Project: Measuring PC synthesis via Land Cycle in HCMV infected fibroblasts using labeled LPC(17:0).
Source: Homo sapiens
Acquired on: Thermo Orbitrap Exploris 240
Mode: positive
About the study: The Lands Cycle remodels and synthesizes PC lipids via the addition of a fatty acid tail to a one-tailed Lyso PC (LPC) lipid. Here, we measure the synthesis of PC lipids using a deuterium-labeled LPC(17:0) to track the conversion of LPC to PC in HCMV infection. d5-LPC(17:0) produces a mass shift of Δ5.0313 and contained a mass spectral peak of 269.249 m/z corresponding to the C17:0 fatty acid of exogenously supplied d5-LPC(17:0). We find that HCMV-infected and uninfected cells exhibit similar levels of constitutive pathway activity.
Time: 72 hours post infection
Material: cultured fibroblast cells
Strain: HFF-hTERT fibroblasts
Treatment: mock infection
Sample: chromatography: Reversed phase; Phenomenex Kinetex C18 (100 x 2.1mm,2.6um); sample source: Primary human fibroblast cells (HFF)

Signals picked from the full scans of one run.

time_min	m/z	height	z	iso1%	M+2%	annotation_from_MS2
7.63	794.6053	1.2e7	1	53	13
7.63	809.5863	8.9e6	-	-	-
7.63	1554.1453	4.0e6	1	96	43
7.63	750.5901	3.1e6	-	-	-
7.63	1536.0942	2.2e6	1	66	63
7.63	1560.1041	1.1e6	-	-	-
7.64	790.5342	4.3e6	1	55	-
7.64	1576.1320	1.3e6	1	109	106
7.64	842.5905	1.2e6	-	-	-	PS 40:3, C46H84NO10P [M+H]+
7.65	676.5277	1.7e6	1	54	-	C37H74NO7P [M+H]+
7.66	808.5825	1.8e7	-	-	-
7.67	810.6005	5.6e7	1	50	-	C46H85NO8P+
7.67	738.5426	3.0e6	1	40	-	C42H77NO7P+
7.67	733.5939	1.1e6	-	-	-
7.68	832.5830	1.8e6	1	64	-
7.68	757.5563	1.3e6	-	-	-
7.69	860.6164	1.6e6	1	61	-
7.69	534.5239	1.1e6	-	-	-
7.70	754.5360	1.1e6	1	62	-
7.71	794.5692	6.4e6	1	45	-	C45H81NO8P+
7.71	1130.7531	2.8e6	1	66	22
7.71	811.6642	9.8e5	-	-	-
7.72	718.5745	1.3e7	-	-	-	C40H80NO7P [M+H]+
7.72	764.6399	8.0e6	1	53	18
7.72	1108.7714	3.9e6	1	72	27
7.73	748.5256	2.3e6	1	46	-
7.73	582.5091	1.1e6	1	50	-
7.74	726.5433	1.2e7	1	46	-
7.74	638.6558	1.6e6	1	46	-
7.75	537.5352	7.4e6	1	43	8
7.76	702.5432	3.8e7	1	43	10	C39H76NO7P [M+H]+
7.76	610.1841	7.9e6	1	48	35
7.76	719.5779	5.8e6	-	-	-
7.76	809.6526	3.3e6	1	61	-
7.76	797.6523	2.0e6	1	59	16	C46H90N2O6P+
7.76	1488.1369	1.0e6	1	85	-
7.77	836.6162	1.4e7	1	54	-
7.77	1156.7684	1.1e7	1	72	26
7.77	1404.0786	1.2e6	1	107	54	C78H153N2O14P2+
7.78	774.6007	5.5e7	1	47	14
7.78	1134.7868	1.9e7	1	62	24
7.78	698.6294	8.0e6	1	43	11
7.78	724.5252	5.1e6	1	47	-	C39H76NO7P [M+Na]+
7.78	824.6162	3.9e6	1	49	-	C47H87NO8P+
7.78	1151.8135	1.8e6	1	55	23
7.78	820.6208	1.7e6	1	46	-	PC O-40:6, C48H86NO7P [M+H]+
7.78	453.3938	1.6e6	1	39	-	C28H53O4+
7.79	614.5353	1.2e7	1	39	9
7.80	720.5902	1.9e7	1	47	11
7.80	759.6372	9.2e6	1	52	12	C43H88N2O6P+
7.80	684.6136	1.5e6	1	46	-
7.80	619.4906	1.5e6	1	41	-
7.81	812.6162	5.0e7	-	-	-	C46H86NO8P [M+H]+
7.81	744.5902	1.3e7	1	48	-
7.85	728.5590	1.2e7	1	44	12
7.85	776.5593	7.3e6	1	51	-
7.85	750.5409	3.2e6	1	44	-
7.86	798.5412	1.8e6	1	60	-
7.88	807.6347	1.7e6	1	51	-	C45H89N2NaO6P+
7.88	740.5591	1.3e6	1	53	-	C42H79NO7P+
7.89	746.6054	5.8e7	1	43	12
7.89	586.5040	3.5e7	1	38	8
7.89	785.6530	2.6e7	1	51	-	C45H90N2O6P+
7.89	813.6196	2.6e7	-	-	-
7.89	670.5979	2.1e7	1	43	12
7.89	752.5589	2.0e7	1	47	-
7.89	800.6162	1.9e7	1	56	15	C45H86NO8P [M+H]+
7.89	397.3313	1.0e7	1	23	4	C24H45O4+
7.89	425.3625	9.2e6	1	30	6	C26H49O4+
7.89	770.6052	6.6e6	1	49	-
7.89	591.4593	4.0e6	1	41	8
7.89	656.5824	3.8e6	1	51	8
7.89	774.5409	3.2e6	1	56	-
7.89	862.6319	2.5e6	1	56	-	C50H89NO8P+
7.89	369.2999	2.1e6	1	24	-	C22H41O4+
7.89	628.5508	2.1e6	1	53	20
7.89	835.6678	1.1e6	-	-	-
7.90	762.6005	4.7e7	1	45	13	C42H84NO8P [M+H]+
7.90	792.5502	2.5e6	1	57	-
7.91	1522.1166	9.8e5	1	83	54
7.92	770.5694	2.3e7	1	48	-
7.92	548.5399	4.5e6	1	42	10	C36H70NO2+
7.92	566.5505	2.6e6	1	36	-	Cer 36:1;O2, C36H71NO3 [M+H]+
7.92	1361.8639	2.6e6	1	79	32
7.92	1516.1274	2.4e6	1	96	43
7.92	1339.8823	2.2e6	1	70	41
7.92	946.7179	1.7e6	1	51	21
7.92	1498.1185	1.6e6	1	100	49
7.92	847.6898	1.0e6	1	55	-
7.92	1538.1106	9.8e5	1	100	72
7.93	746.5697	6.8e7	1	45	12	C41H81NO8P+
7.93	1492.1305	3.3e6	1	86	50
7.93	605.5502	1.8e6	1	46	12	C39H73O4+
7.94	768.5516	8.0e6	1	44	-	C41H80NNaO8P+
7.94	1514.1115	1.4e6	1	102	-
7.94	1122.7873	1.1e6	1	72	-
7.95	796.6210	7.4e6	1	49	-
7.95	839.6352	6.6e6	1	27	-
7.95	1534.1764	1.3e6	1	101	50
7.96	811.6685	4.0e7	1	57	17	C47H92N2O6P+
7.98	972.7342	4.3e6	1	62	20	Hex2Cer 42:2;O2, C54H101NO13 [M+H]+
7.98	994.7161	2.4e6	1	63	23
7.98	558.5091	1.7e6	1	42	-
7.98	761.6513	1.4e6	-	-	-
7.98	734.6052	1.4e6	-	-	-
7.98	642.6025	1.3e6	1	32	-
7.99	772.6212	1.1e7	1	56	13	C44H87NO7P+
7.99	838.6319	1.1e7	-	-	-
7.99	778.5746	4.6e6	1	48	-	C45H81NO7P+
7.99	796.5847	4.0e6	1	57	-	C45H83NO8P+
7.99	716.5591	1.7e6	-	-	-	C40H78NO7P [M+H]+
7.99	523.4717	1.4e6	1	31	-
7.99	1576.2263	1.3e6	1	96	50
8.00	788.6161	3.8e8	1	49	14
8.00	810.5984	1.8e7	1	55	-	C44H86NNaO8P+
8.00	833.6505	3.1e6	1	48	-	C47H91N2O6P [M+Na]+
8.00	827.6353	1.2e6	-	-	-
8.02	794.5669	1.6e6	1	59	-	C43H82NNaO8P+
8.02	811.1004	1.3e6	1	35	-
8.02	879.5887	1.0e6	1	21	-
8.03	772.5853	8.5e6	1	42	-	C43H83NO8P+
8.03	787.6688	4.2e6	-	-	-
8.03	792.6281	1.5e6	1	20	-
8.03	773.6536	1.4e6	1	48	16	C44H90N2O6P+
8.05	878.5852	1.7e6	-	-	-
8.10	814.6317	5.6e7	1	51	16
8.10	799.6686	1.7e7	1	52	13	C46H92N2O6P+
8.10	754.5747	8.0e6	1	51	-
8.10	584.5248	5.7e6	1	41	8	DG 32:1, C35H66O5 [M+NH4]+
8.10	668.6188	4.7e6	1	46	10
8.10	589.4802	3.2e6	1	46	10
8.10	549.4876	2.7e6	1	42	-	C35H65O4+
8.10	826.6319	2.4e6	-	-	-	C47H89NO8P+
8.10	776.5573	2.2e6	1	47	-
8.10	821.6512	1.5e6	1	31	34	C46H91N2O6P [M+Na]+
8.10	568.5661	1.3e6	1	34	-	Cer 36:0;O2, C36H73NO3 [M+H]+
8.11	760.6197	1.0e6	-	-	-
8.14	684.2028	2.2e6	1	63	40
8.16	1136.8025	1.1e7	1	67	27
8.16	1158.7841	8.2e6	1	69	28
8.20	1162.8185	1.4e6	1	82	36
8.20	1184.7958	1.1e6	1	74	33
8.21	663.4536	5.4e7	1	46	11
8.21	764.5742	3.0e7	1	52	14
8.21	680.4802	1.2e7	1	43	11
8.21	750.5587	9.3e6	1	48	31
8.21	730.5745	8.3e6	1	49	13	C41H81NO7P+
8.21	685.4355	3.5e6	1	47	10
8.21	722.5274	3.1e6	1	58	14
8.21	610.5405	3.0e6	1	40	8
8.21	780.5906	2.1e6	1	52	-	C45H83NO7P+
8.21	694.6344	2.0e6	1	46	13
8.21	1342.9270	1.5e6	1	90	37
8.21	736.5430	1.4e6	1	61	10
8.21	707.4908	1.2e6	1	56	-
8.21	575.5033	1.0e6	1	35	-
8.21	865.6514	9.8e5	-	-	-
8.22	806.6481	3.0e6	1	47	14
8.22	615.4959	1.5e6	1	43	-
8.23	784.6661	3.2e6	1	47	-	HexCer 40:1;O2, C46H89NO8 [M+H]+
8.24	565.5666	1.2e7	1	36	7	C36H73N2O2+
8.24	802.6321	4.6e6	1	49	-	C45H88NO8P [M+H]+
8.24	666.6871	2.8e6	1	50	11
8.24	864.6477	1.8e6	-	-	-	PC 42:5, C50H90NO8P [M+H]+
8.24	825.6847	1.4e6	1	49	15
8.27	820.5828	1.1e6	1	49	-
8.28	787.6689	4.6e7	1	51	14
8.28	810.6822	1.1e7	1	50	11
8.28	840.6475	7.9e6	1	51	15
8.28	832.6634	7.9e6	1	50	15
8.28	798.6009	4.8e6	1	48	-
8.28	809.6507	3.9e6	1	38	-
8.28	798.6367	2.3e6	-	-	-	PC O-38:3, C46H88NO7P [M+H]+
8.28	911.8026	2.1e6	1	70	16
8.28	792.6711	1.7e6	1	55	13
8.28	802.6850	1.2e6	1	25	-
8.29	748.6214	3.6e6	1	50	12
8.31	813.6843	1.7e8	1	52	15	SM 42:2;O2, C47H93N2O6P [M+H]+
8.31	835.6661	1.9e7	1	52	15	C47H93N2NaO6P+
8.31	756.5901	1.8e6	1	42	-	C43H83NO7P+
8.31	828.6475	1.7e6	-	-	-
8.31	903.6536	1.5e6	1	47	16
8.32	836.1684	1.4e6	1	18	-
8.36	799.6398	1.2e6	-	-	-
8.37	974.7499	4.7e6	1	60	21	Hex2Cer 42:1;O2, C54H103NO13 [M+H]+
8.37	996.7318	2.8e6	1	59	20
8.37	774.6369	2.5e6	1	47	-
8.37	774.6009	2.2e6	1	46	-
8.37	829.6510	1.0e6	-	-	-
8.40	425.3626	3.4e6	1	30	5	C26H49O4+
8.40	576.5715	9.9e5	1	43	-
8.41	614.5354	1.6e7	1	39	9
8.41	698.6294	1.4e7	1	46	12
8.41	619.4907	3.8e6	1	40	9
8.42	684.6139	2.9e6	1	43	11
8.42	453.3938	2.6e6	1	27	5	C28H53O4+
8.42	656.5825	1.7e6	1	52	-
8.43	866.6631	2.5e6	1	54	-
8.45	642.5662	5.6e6	1	42	9	C38H76NO6+
8.45	647.5222	1.2e6	1	42	13
8.46	726.6609	3.9e6	1	50	14
8.46	839.7006	3.4e6	1	57	17	SM 44:3;O2, C49H95N2O6P [M+H]+
8.46	586.5405	3.4e6	1	40	11	DG 32:0, C35H68O5 [M+NH4]+
8.46	800.6169	2.0e6	1	52	-
8.46	790.6877	1.4e6	1	28	6
8.46	313.2737	1.3e6	1	26	-	C19H37O3+
8.48	591.4959	3.4e6	1	39	9
8.48	602.5871	1.7e6	1	48	10	C40H76NO2+
8.49	816.6481	5.3e6	1	52	16	C46H90NO8P [M+H]+
8.49	551.5033	4.9e6	1	40	7	C35H67O4+
8.49	670.6345	4.0e6	1	44	11
8.49	620.5977	1.5e6	1	46	10
8.53	816.7025	5.8e6	1	28	-
8.53	758.2221	2.4e6	1	68	53
8.53	662.6082	1.8e6	1	44	11	C42H80NO4+
8.54	801.6845	4.0e6	1	50	15
8.54	782.6060	1.2e6	1	55	19	C45H85NO7P+
8.56	612.5563	6.7e6	1	42	8	DG 34:1, C37H70O5 [M+NH4]+
8.56	617.5116	4.5e6	1	43	9
8.57	696.6502	5.2e6	1	48	12
8.57	827.7002	3.1e6	1	52	15
8.57	577.5190	3.0e6	1	37	7	C37H69O4+
8.57	339.2894	1.1e6	1	24	-	C21H39O3+
8.59	646.6135	4.7e6	1	46	11	C42H79NO3 [M+H]+
8.59	628.6027	3.9e6	1	49	11	C42H78NO2+
8.59	668.5959	1.8e6	1	45	-
8.59	747.7342	1.7e6	1	47	14
8.61	842.6634	4.7e6	1	50	16	C48H92NO8P [M+H]+
8.67	812.6978	7.9e6	1	39	-	HexCer 42:1;O2, C48H93NO8 [M+H]+
8.67	834.6794	7.1e6	1	52	14
8.67	794.6867	1.1e6	1	54	16	C48H93NO8 [M+H-H2O]+
8.67	758.6061	9.9e5	1	46	19
8.68	638.5720	2.6e6	1	42	11	DG 36:2, C39H72O5 [M+NH4]+
8.68	722.6660	1.9e6	1	53	14
8.68	643.5275	1.4e6	1	41	12
8.68	913.8178	1.2e6	1	57	21
8.70	634.6134	1.8e6	1	47	12	Cer 41:2;O2, C41H79NO3 [M+H]+
8.70	520.5088	1.1e6	1	38	-	C34H66NO2+
8.71	593.5980	3.8e6	1	41	9	C38H77N2O2+
8.71	616.6027	1.9e6	1	43	12	C41H78NO2+
8.71	868.6791	1.9e6	1	55	15
8.71	860.6956	1.2e6	1	52	17
8.71	838.7141	1.2e6	1	51	13
8.71	694.7186	1.1e6	1	58	14
8.74	815.7001	3.6e7	1	53	15	SM 42:1;O2, C47H95N2O6P [M+H]+
8.75	837.6820	4.9e6	1	51	13
8.79	841.7159	5.2e6	1	54	15
8.87	622.6134	3.7e6	1	48	11	Cer 40:1;O2, C40H79NO3 [M+H]+
8.87	644.5952	2.0e6	1	48	11
8.87	723.7340	1.3e6	1	52	15
8.88	604.6028	4.7e6	1	46	11	C40H78NO2+
8.90	726.6608	5.8e6	1	50	13
8.90	647.5222	2.1e6	1	45	9
8.90	712.6452	1.2e6	1	41	11
8.90	453.3939	1.2e6	1	30	5	C28H53O4+
8.91	642.5667	8.9e6	1	43	9	C38H76NO6+
8.91	832.2406	1.5e6	1	79	64
8.93	648.6288	2.4e7	1	48	13	Cer 42:2;O2, C42H81NO3 [M+H]+
8.93	630.6181	2.3e7	1	45	11	C42H80NO2+
8.93	670.6119	8.4e6	1	51	13
8.93	749.7496	7.2e6	1	55	15
8.93	775.7463	1.4e6	1	60	19
8.93	735.7339	1.4e6	1	51	17
8.95	1267.1492	1.4e6	1	83	36
8.96	614.5717	1.3e7	1	42	9
8.96	698.6657	1.3e7	1	46	13	C43H88NO5+
8.96	684.6501	1.9e6	1	54	10
8.96	656.6186	1.4e6	1	45	9
8.96	313.2737	1.1e6	1	26	-	C19H37O3+
8.97	579.5345	2.9e7	1	42	9	C37H71O4+
8.97	619.5270	1.3e7	1	42	9
8.97	1216.0653	2.3e6	1	84	35
8.97	341.3050	1.8e6	1	21	-	C21H41O3+
8.98	844.6791	1.2e6	1	52	18
9.02	664.5877	9.9e5	1	48	10
9.05	640.5876	2.0e6	1	45	10	DG 36:1, C39H74O5 [M+NH4]+
9.05	645.5430	1.4e6	1	42	7
9.05	724.6816	1.3e6	1	49	13
9.06	670.5976	2.9e6	-	-	-	C40H80NO6+
9.06	754.6923	2.0e6	1	50	14
9.09	650.6448	2.8e6	1	45	11
9.09	671.6009	1.3e6	-	-	-
9.10	618.6184	1.1e6	1	45	11	C41H80NO2+
9.11	870.6948	2.3e6	1	57	15	C50H96NO8P [M+H]+
9.11	636.6291	1.3e6	1	47	12	Cer 41:1;O2, C41H81NO3 [M+H]+
9.23	906.2596	9.9e5	1	81	72
9.33	650.6445	1.4e7	1	48	11
9.33	632.6339	1.3e7	1	46	11	C42H82NO2+
9.33	672.6265	6.6e6	1	46	13
9.33	751.7652	4.9e6	1	55	15
9.33	777.7610	1.1e6	1	51	17
9.37	658.6494	1.7e6	1	43	13	C44H84NO2+
9.38	676.6603	2.2e6	1	50	15	Cer 44:2;O2, C44H85NO3 [M+H]+
9.38	675.5537	1.1e6	1	41	10
9.42	607.5655	1.1e8	1	44	9	C39H75O4+
9.42	726.6968	4.7e7	1	50	13
9.42	1272.1276	1.6e7	1	89	39
9.42	341.3050	1.3e7	1	23	2	C21H41O3+
9.42	712.6812	7.7e6	1	50	13
9.42	670.5978	7.6e6	1	41	12
9.42	684.6499	5.3e6	1	51	12
9.42	1267.1723	5.2e6	1	95	46
9.42	754.6919	4.7e6	1	54	15	C46H92NO6+
9.42	770.7042	1.4e6	1	56	17
9.42	740.6762	1.1e6	1	56	20
9.42	686.6102	1.0e6	1	37	-
9.43	642.6028	5.8e7	1	42	10	C39H80NO5+
9.43	647.5581	2.7e7	1	46	11
9.43	625.5765	2.2e6	1	34	6
9.43	698.6655	1.9e6	1	47	10
9.43	715.5461	1.8e6	1	48	12
9.43	663.5324	1.4e6	1	47	13
9.43	669.6137	1.2e6	1	33	-
9.63	698.6296	2.2e6	1	46	10	C42H84NO6+
9.63	782.7236	1.5e6	1	53	15	C48H96NO6+
9.68	647.4590	1.5e6	1	45	11
9.87	698.6295	3.5e6	1	44	12
9.87	782.7234	2.4e6	1	52	13
9.95	647.4588	4.4e6	1	45	12
10.35	726.6608	1.7e6	1	49	13	C44H88NO6+
10.35	810.7547	1.3e6	1	56	18
10.94	766.6921	9.9e5	1	51	16	TG 44:1, C47H88O6 [M+NH4]+
10.95	850.7859	9.6e5	1	58	17
11.04	792.7077	1.6e6	1	52	19
11.04	876.8015	1.3e6	1	64	20
11.14	902.8171	1.4e6	1	69	21	C57H108NO6+
11.14	818.7234	1.4e6	1	57	19
11.23	894.7545	1.2e6	1	70	-
11.28	880.7177	3.3e6	1	68	23
11.28	964.8106	1.9e6	1	67	25
11.40	794.7233	2.8e6	1	56	17
11.40	878.8171	2.4e6	1	64	19	C55H108NO6+
11.48	820.7390	5.6e6	1	57	17	TG 48:2, C51H94O6 [M+NH4]+
11.48	825.6942	1.6e6	1	54	17	C51H94O6 [M+Na]+
11.51	904.8326	4.7e6	1	64	18
11.51	980.8636	3.8e6	1	72	26
11.52	896.7701	5.3e6	1	62	21	TG 54:6, C57H98O6 [M+NH4]+
11.52	901.7254	1.4e6	1	57	20
11.62	846.7546	3.5e6	1	57	18	TG 50:3, C53H96O6 [M+NH4]+
11.62	930.8482	2.4e6	1	69	24
11.62	851.7099	1.0e6	1	63	17	C53H96O6 [M+Na]+
11.70	834.7546	1.0e6	1	64	20	TG 49:2, C52H96O6 [M+NH4]+
11.74	872.7701	4.6e6	1	64	20
11.74	956.8637	3.0e6	1	61	25
11.74	796.7390	2.3e6	1	56	15	TG 46:0, C49H94O6 [M+NH4]+
11.74	880.8327	1.8e6	1	56	19	C55H110NO6+
11.74	877.7254	1.3e6	1	56	21
11.78	619.5424	1.2e6	1	49	12
11.80	714.6184	4.7e6	1	54	15
11.80	798.7124	3.4e6	1	64	17
11.80	719.5737	2.4e6	1	52	13
11.83	906.8481	6.7e6	1	65	20
11.83	892.8326	1.5e6	1	63	-
11.83	903.7409	1.4e6	1	61	21
11.84	822.7545	9.3e6	1	58	18
11.84	898.7856	6.1e6	1	69	22	TG 54:5, C57H100O6 [M+NH4]+
11.84	982.8793	4.1e6	1	65	23
11.84	827.7098	1.9e6	1	57	18	C51H96O6 [M+Na]+
11.86	724.6966	2.7e6	1	53	19
11.86	640.6027	2.4e6	1	43	13	CE 16:1, C43H74O2 [M+NH4]+
11.86	1268.1270	1.0e6	1	96	51
11.87	645.5580	4.1e6	1	46	12
11.88	369.3516	5.1e6	1	29	4
11.90	690.6184	2.7e6	1	51	14	CE 20:4, C47H76O2 [M+NH4]+
11.90	774.7123	2.6e6	1	62	-
11.90	695.5737	1.6e6	1	53	-
11.90	918.8479	1.5e6	1	64	-
11.91	848.7702	1.1e7	1	57	17	TG 50:2, C53H98O6 [M+NH4]+
11.91	932.8638	7.0e6	1	60	21
11.93	853.7255	2.6e6	1	58	18
11.98	716.6340	1.8e6	1	54	15	CE 22:5, C49H78O2 [M+NH4]+
11.98	800.7279	1.3e6	1	63	15
12.01	666.6183	4.8e6	1	47	12
12.01	750.7122	4.5e6	1	54	14
12.01	671.5738	3.4e6	1	45	12
12.02	876.7923	1.9e6	-	-	-
12.05	874.7857	9.7e6	1	61	-	TG 52:3, C55H100O6 [M+NH4]+
12.05	879.7410	2.3e6	1	62	24	C55H100O6 [M+Na]+
12.05	836.7701	1.7e6	1	52	17	TG 49:1, C52H98O6 [M+NH4]+
12.06	958.8794	6.5e6	1	69	24
12.06	944.8638	1.5e6	1	65	-
12.06	920.8636	1.4e6	1	59	19
12.11	659.5737	1.1e6	1	52	15
12.14	862.7858	1.4e6	1	63	22	TG 51:2, C54H100O6 [M+NH4]+
12.15	900.8013	6.0e6	1	65	22
12.15	984.8949	3.5e6	1	75	28
12.15	905.7566	1.6e6	1	62	19
12.15	946.8785	1.0e6	1	67	26
12.19	824.7701	4.3e6	1	60	19
12.19	908.8638	3.5e6	1	68	22
12.19	829.7255	1.0e6	1	58	22
12.27	850.7858	1.5e7	1	60	18
12.27	855.7411	2.4e6	1	61	20
12.28	934.8794	7.6e6	1	67	23
12.28	647.5736	4.6e6	1	48	14
12.28	726.7123	2.9e6	1	57	13
12.28	1272.1580	1.9e6	1	106	50
12.28	920.8637	1.7e6	1	62	24
12.28	642.6182	1.5e6	1	52	10
12.28	1267.2028	1.4e6	1	114	48
